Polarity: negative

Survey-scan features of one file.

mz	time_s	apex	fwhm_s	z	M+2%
219.843	909	1.5e1	8	-	-
482.336	909	1.5e1	5	-	-
714.179	909	8.1e0	3	-	-
465.329	909	3.1e1	5	-	-
197.813	909	3.0e1	7	-	-
180.859	909	1.2e1	4	-	-
200.859	910	4.2e1	6	-	-
162.842	910	2.7e1	5	-	-
114.936	910	2.5e1	17	-	-
192.829	910	1.6e1	7	-	-
118.904	910	1.5e1	6	-	-
641.425	910	3.4e1	4	-	-
902.686	911	4.6e1	10	-	-
451.333	911	3.5e1	4	-	-
195.810	911	2.4e1	6	-	-
495.332	911	2.1e1	3	-	-
161.865	911	1.7e1	3	-	-
234.818	911	1.7e1	5	-	-
183.857	911	1.1e1	4	-	-
904.684	912	2.2e1	8	-	-
352.285	912	1.0e1	6	-	-
136.893	912	4.0e1	8	-	-
925.227	912	2.0e1	8	-	-
713.179	912	1.9e1	4	-	-
883.656	912	1.5e1	4	-	-
509.355	912	9.3e0	5	-	-
293.179	913	4.1e1	26	-	-
495.325	913	2.2e1	5	-	-
102.937	913	1.3e1	5	-	-
325.185	913	2.8e1	6	-	-
316.743	913	1.6e1	9	-	-
707.511	914	1.7e1	4	-	-
199.848	914	4.9e1	5	-	-
406.275	914	2.8e1	5	-	-
439.252	915	2.3e1	7	-	-
197.806	915	2.6e1	4	-	-
114.937	915	2.1e1	3	-	-
112.986	916	3.0e1	14	-	-
136.869	916	2.0e1	3	-	-
144.924	916	1.9e1	8	-	-
466.344	916	1.6e1	5	-	-
164.839	916	1.5e1	8	-	-
264.173	916	1.4e1	5	-	-
683.505	916	5.1e1	19	1	-
888.685	916	3.4e1	8	-	-
310.748	916	1.9e1	6	-	-
199.852	917	5.3e1	6	-	-
125.931	917	2.9e1	5	-	-
886.678	917	1.0e1	3	-	-
492.116	917	4.6e1	5	-	-
153.867	917	1.5e1	5	-	-
485.274	918	5.1e1	2	-	-
195.812	918	2.6e1	8	-	-
845.590	918	1.4e1	4	-	-
773.470	918	1.0e1	2	-	-
321.216	918	2.3e1	13	-	-
713.181	919	2.3e1	5	1	-
709.548	919	9.4e0	3	-	-
669.505	919	3.5e1	7	-	-
457.321	919	3.3e1	3	-	-
926.264	919	1.2e1	3	-	-
657.518	919	1.1e1	5	-	-
174.828	920	3.3e1	9	-	-
117.927	920	6.6e1	11	-	-
216.854	921	3.1e1	12	-	-
113.927	921	2.6e1	35	-	-
210.825	921	2.2e1	9	-	-
467.320	921	3.0e1	4	-	-
903.695	922	4.3e1	4	-	-
234.817	922	1.9e1	6	-	-
684.521	922	3.0e1	6	-	-
697.499	923	3.8e1	10	-	-
425.274	923	3.3e1	3	-	-
495.111	923	1.5e1	8	-	-
929.678	923	1.3e1	5	-	-
494.095	923	4.2e1	6	-	-
701.508	923	1.7e1	3	-	-
457.322	924	4.9e1	3	-	-
395.260	924	4.9e1	6	-	-
926.236	924	1.7e1	6	-	-
656.505	924	1.5e1	5	-	-
714.199	924	1.5e1	3	-	-
249.147	924	1.4e1	6	-	-
221.840	925	1.5e1	4	-	-
709.558	925	8.1e0	4	-	-
264.169	925	1.6e1	10	-	-
308.750	926	2.9e1	5	-	-
234.819	926	1.9e1	6	-	-
197.813	926	4.1e1	6	-	-
599.441	926	3.2e1	6	-	-
120.900	926	1.2e1	7	-	-
628.443	927	4.2e1	3	-	-
208.823	927	2.9e1	4	-	-
144.925	927	2.4e1	5	-	-
915.701	927	2.2e1	3	-	-
496.102	927	2.1e1	7	-	-
639.509	927	1.3e1	5	-	-
101.932	927	2.9e1	16	-	-
201.858	927	1.5e1	3	-	-
132.866	927	8.8e0	2	-	-
465.339	928	4.9e1	14	-	-
572.433	928	2.8e1	8	-	-
483.335	928	2.7e1	3	-	-
495.324	928	2.9e1	2	-	-
114.936	928	2.8e1	28	-	-
929.704	928	2.5e1	4	-	-
482.340	928	1.7e1	6	-	-
396.257	928	1.4e1	2	-	-
714.541	928	1.1e1	5	-	-
905.684	929	1.3e1	4	-	-
117.926	930	6.5e1	42	-	-
199.800	930	1.8e1	7	-	-
263.167	930	6.8e1	4	-	-
683.509	930	6.4e1	6	-	-
483.344	930	3.5e1	5	-	-
481.333	930	3.4e1	9	-	-
164.834	930	1.8e1	4	-	-
926.213	930	1.6e1	6	-	-
959.609	930	1.1e1	4	-	-
234.823	931	2.0e1	5	-	-
466.340	931	1.8e1	5	-	-
600.457	931	1.4e1	4	-	-
293.179	931	4.2e1	17	-	-
174.829	932	2.8e1	7	-	-
164.839	932	2.1e1	9	-	-
265.143	932	9.1e0	5	-	-
479.369	932	4.5e1	6	1	-
698.501	932	2.3e1	9	-	-
308.747	932	2.1e1	8	-	-
669.491	933	4.5e1	4	-	-
1063.757	933	2.1e1	4	-	-
883.659	933	1.4e1	4	-	-
216.854	933	2.7e1	5	-	-
493.120	934	2.4e1	3	-	-
118.922	934	2.2e1	5	-	-
127.873	934	1.3e1	5	-	-
705.627	934	1.2e1	6	-	-
125.875	934	1.1e1	3	-	-
201.855	934	2.0e1	4	-	-
1078.785	934	1.2e1	6	-	-
628.441	935	4.8e1	6	-	-
184.865	935	1.5e1	11	-	-
714.167	935	1.3e1	4	-	-
153.875	935	1.3e1	6	-	-
183.857	935	1.2e1	11	-	-
1063.780	935	2.3e1	8	-	-
727.493	935	1.2e1	5	-	-
172.828	936	4.1e1	3	-	-
437.341	936	2.6e1	4	-	-
670.511	936	2.4e1	12	-	-
657.499	936	9.6e0	6	-	-
467.325	937	4.5e1	9	-	-
208.825	937	2.9e1	12	-	-
573.433	937	2.1e1	4	-	-
657.403	937	1.5e1	6	-	-
164.838	937	2.2e1	8	-	-
195.812	938	4.4e1	13	-	-
917.682	938	2.4e1	3	-	-
144.924	938	1.8e1	6	-	-
609.432	938	1.5e1	6	-	-
859.614	938	1.3e1	6	-	-
155.870	938	1.2e1	3	-	-
915.678	938	3.3e1	4	-	-
495.107	938	2.3e1	8	-	-
697.500	939	4.0e1	9	-	-
112.986	939	3.9e1	21	-	-
699.504	939	3.5e1	6	-	-
572.435	939	3.1e1	5	-	-
873.676	939	1.3e1	11	-	-
627.443	939	5.8e1	7	-	-
465.334	939	5.6e1	8	-	-
485.286	940	5.1e1	11	-	-
219.848	940	3.1e1	3	-	-
916.678	940	2.3e1	4	-	-
310.752	940	1.2e1	4	-	-
451.338	940	6.5e1	3	-	-
172.831	940	4.2e1	9	-	-
496.103	940	3.4e1	3	-	-
471.334	940	2.8e1	5	-	-
174.832	940	2.2e1	4	-	-
456.120	940	1.1e1	7	-	-
174.827	941	1.4e1	5	-	-
183.858	941	8.1e0	3	-	-
195.808	941	4.7e1	2	-	-
199.854	941	4.4e1	7	-	-
667.505	941	2.5e1	6	-	-
184.863	941	1.2e1	6	-	-
473.295	941	1.1e1	4	-	-
170.835	942	4.2e1	8	-	-
711.471	942	2.8e1	4	-	-
216.851	942	2.4e1	10	-	-
308.755	942	1.7e1	8	-	-
810.405	943	1.0e1	4	-	-
669.484	944	2.8e1	5	-	-
241.791	944	1.9e1	5	-	-
407.270	944	1.7e1	4	-	-
199.850	944	6.7e1	23	-	-
451.328	944	5.7e1	5	-	-
685.500	944	3.1e1	4	-	-
1065.771	944	1.2e1	4	-	-
201.846	944	1.1e1	4	-	-
125.877	945	1.9e1	3	-	-
349.239	945	1.4e1	8	-	-
406.273	945	4.8e1	36	-	-
467.320	945	4.6e1	9	-	-
125.928	946	2.9e1	27	-	-
264.165	946	1.9e1	5	-	-
101.932	946	3.7e1	8	-	-
609.439	946	2.5e1	3	-	-
656.506	946	1.8e1	3	-	-
509.331	947	4.8e1	8	-	-
479.357	947	3.2e1	4	-	-
493.110	947	3.1e1	4	-	-
831.616	947	2.6e1	5	-	-
1035.747	947	1.8e1	4	-	-
1036.793	947	1.6e1	10	-	-
249.148	947	1.2e1	9	-	-
613.410	947	2.7e1	3	-	-
113.929	947	2.7e1	4	-	-
885.677	947	2.0e1	3	-	-
790.549	947	1.4e1	4	-	-
136.890	948	5.3e1	12	-	-
112.984	948	5.0e1	20	-	-
846.631	948	2.7e1	7	-	-
234.820	948	2.4e1	7	-	-
628.460	948	2.2e1	7	-	-
900.668	948	1.8e1	6	-	-
700.495	948	1.7e1	5	-	-
199.804	948	3.7e1	13	-	-
101.934	948	2.8e1	12	-	-
135.897	948	1.8e1	5	-	-
725.547	948	1.8e1	3	-	-
890.670	948	1.4e1	5	-	-
958.616	948	1.0e1	5	-	-
845.608	949	4.1e1	15	-	-
164.840	949	3.0e1	5	-	-
510.338	949	2.6e1	6	-	-
168.839	949	2.5e1	11	-	-
114.933	949	2.0e1	10	-	-
703.507	949	1.7e1	4	-	-
153.870	949	1.6e1	19	-	-
381.268	949	1.4e1	5	-	-
451.318	949	4.7e1	4	-	-
293.179	950	3.9e1	8	-	-
357.159	950	3.1e1	7	-	-
200.854	950	6.3e1	6	-	-
355.161	950	5.7e1	7	-	-
915.685	950	5.6e1	5	-	-
711.533	950	2.7e1	7	-	-
523.345	950	2.6e1	3	-	-
132.866	950	2.6e1	4	-	-
356.162	950	2.5e1	5	-	-
184.864	950	1.6e1	6	-	-
917.673	951	3.8e1	6	-	-
172.830	951	3.2e1	7	-	-
113.925	951	3.1e1	21	-	-
221.842	951	3.0e1	9	-	-
374.142	951	2.0e1	5	-	-
201.855	951	1.8e1	4	-	-
174.832	951	1.5e1	5	-	-
919.683	951	1.4e1	9	-	-
685.490	951	3.5e1	3	-	-
356.155	951	2.0e1	6	-	-
1012.555	951	1.7e1	5	-	-
608.206	951	1.6e1	3	-	-
157.863	951	9.1e0	5	-	-
125.929	952	3.3e1	10	-	-
1028.530	952	2.6e1	8	-	-
168.832	952	2.0e1	5	-	-
992.560	952	1.5e1	5	-	-
709.561	952	1.7e1	6	-	-
457.317	952	1.6e1	11	-	-
1078.790	952	1.5e1	7	-	-
669.513	953	4.9e1	5	-	-
125.872	953	2.1e1	8	-	-
925.216	953	2.4e1	3	-	-
499.358	953	2.1e1	5	-	-
703.531	953	1.8e1	4	-	-
118.929	953	1.7e1	7	-	-
297.738	953	1.2e1	7	-	-
755.592	954	1.0e1	4	-	-
915.677	954	5.6e1	4	1	-
495.329	954	4.9e1	6	-	-
697.509	954	4.4e1	4	-	-
831.614	954	2.8e1	8	-	-
1064.794	954	2.1e1	14	-	-
807.644	954	1.4e1	3	-	-
1001.738	954	1.1e1	5	-	-
817.620	955	2.5e1	4	-	-
700.525	955	1.6e1	5	-	-
780.369	955	1.5e1	4	-	-
465.335	955	6.7e1	17	-	-
918.672	955	1.7e1	6	-	-
325.183	956	2.0e1	8	-	-
481.331	956	5.2e1	23	-	-
494.105	956	4.6e1	3	-	-
1035.798	956	2.2e1	4	-	-
308.752	956	1.6e1	4	-	-
686.507	957	3.3e1	4	-	-
125.926	957	3.2e1	7	-	-
523.347	957	3.0e1	3	-	-
1027.557	957	2.5e1	11	-	-
578.205	957	1.3e1	5	-	-
234.818	957	3.5e1	16	-	-
927.691	957	1.0e1	3	-	-
136.893	958	5.3e1	8	-	-
845.598	958	4.9e1	6	-	-
1079.801	958	1.6e1	4	-	-
125.899	958	1.4e1	7	-	-
206.824	958	9.1e0	6	-	-
1063.790	958	3.3e1	3	-	-
221.840	958	3.2e1	8	-	-
873.687	958	2.9e1	4	-	-
886.689	958	2.3e1	3	-	-
132.868	958	2.1e1	6	-	-
155.867	958	1.6e1	4	-	-
1020.692	958	1.4e1	6	-	-
481.337	959	6.0e1	8	-	-
493.102	959	2.0e1	8	-	-
153.874	959	1.8e1	5	-	-
355.163	959	1.6e1	2	-	-
712.520	959	1.5e1	5	-	-
932.682	959	1.1e1	4	-	-
184.863	959	8.3e0	4	-	-
917.668	959	3.0e1	5	-	-
496.109	959	2.0e1	3	-	-
485.279	960	5.5e1	6	-	-
293.175	960	3.3e1	10	-	-
555.421	960	2.7e1	7	-	-
703.508	960	1.4e1	4	-	-
381.290	960	1.1e1	5	-	-
234.823	960	2.5e1	5	-	-
127.873	960	1.5e1	10	-	-
527.447	960	1.4e1	4	-	-
151.876	960	1.2e1	7	-	-
669.493	961	5.5e1	3	-	-
873.649	961	3.1e1	4	-	-
713.185	961	2.6e1	4	-	-
606.190	961	1.9e1	3	-	-
695.503	961	1.6e1	3	-	-
216.850	961	2.0e1	7	-	-
717.546	961	1.1e1	5	-	-
437.340	962	4.3e1	4	-	-
698.514	962	2.4e1	3	-	-
628.449	962	1.8e1	5	-	-
741.478	962	1.6e1	3	-	-
833.621	962	1.3e1	5	-	-
521.334	963	4.6e1	3	-	-
496.090	963	1.4e1	3	-	-
125.875	963	2.9e1	7	-	-
525.370	963	2.0e1	5	-	-
884.688	963	1.6e1	4	-	-
871.659	963	1.4e1	4	-	-
845.611	964	6.5e1	4	-	-
923.644	964	2.3e1	7	-	-
407.277	964	2.3e1	5	-	-
241.795	964	2.2e1	5	-	-
114.938	964	2.0e1	3	-	-
1065.757	964	1.6e1	6	-	-
424.380	965	6.4e1	6	-	-
915.685	965	6.0e1	10	-	-
697.496	965	5.5e1	11	-	-
1063.776	965	3.4e1	8	-	-
1028.532	965	3.6e1	5	-	-
713.171	965	2.8e1	4	-	-
701.510	965	2.4e1	7	-	-
990.590	965	1.5e1	5	-	-
643.457	965	1.4e1	4	-	-
935.702	965	1.3e1	4	-	-
1026.537	966	4.1e1	3	-	-
496.102	966	2.0e1	2	-	-
141.868	966	1.7e1	15	-	-
873.680	966	3.8e1	4	-	-
135.898	966	1.9e1	6	-	-
325.197	966	1.5e1	4	-	-
118.928	966	1.4e1	6	-	-
937.681	966	1.0e1	5	-	-
117.922	967	4.4e1	6	-	-
1077.789	967	2.3e1	8	-	-
727.463	967	8.1e0	4	-	-
406.271	967	5.0e1	20	-	-
885.679	967	2.9e1	12	-	-
904.690	968	6.5e1	15	-	-
774.412	968	2.8e1	5	-	-
155.867	968	2.3e1	8	-	-
883.656	968	3.5e1	11	-	-
927.712	969	2.0e1	4	-	-
452.340	969	3.3e1	6	-	-
930.716	970	3.0e1	6	-	-
223.826	970	1.9e1	5	-	-
433.327	970	2.7e1	4	-	-
479.315	970	2.3e1	2	-	-
848.361	970	1.9e1	6	-	-
151.875	970	1.5e1	3	-	-
221.844	971	4.4e1	7	-	-
201.798	971	2.2e1	5	-	-
697.506	971	5.6e1	7	-	-
1065.795	971	2.0e1	3	-	-
608.195	971	2.0e1	10	-	-
779.435	971	1.6e1	8	-	-
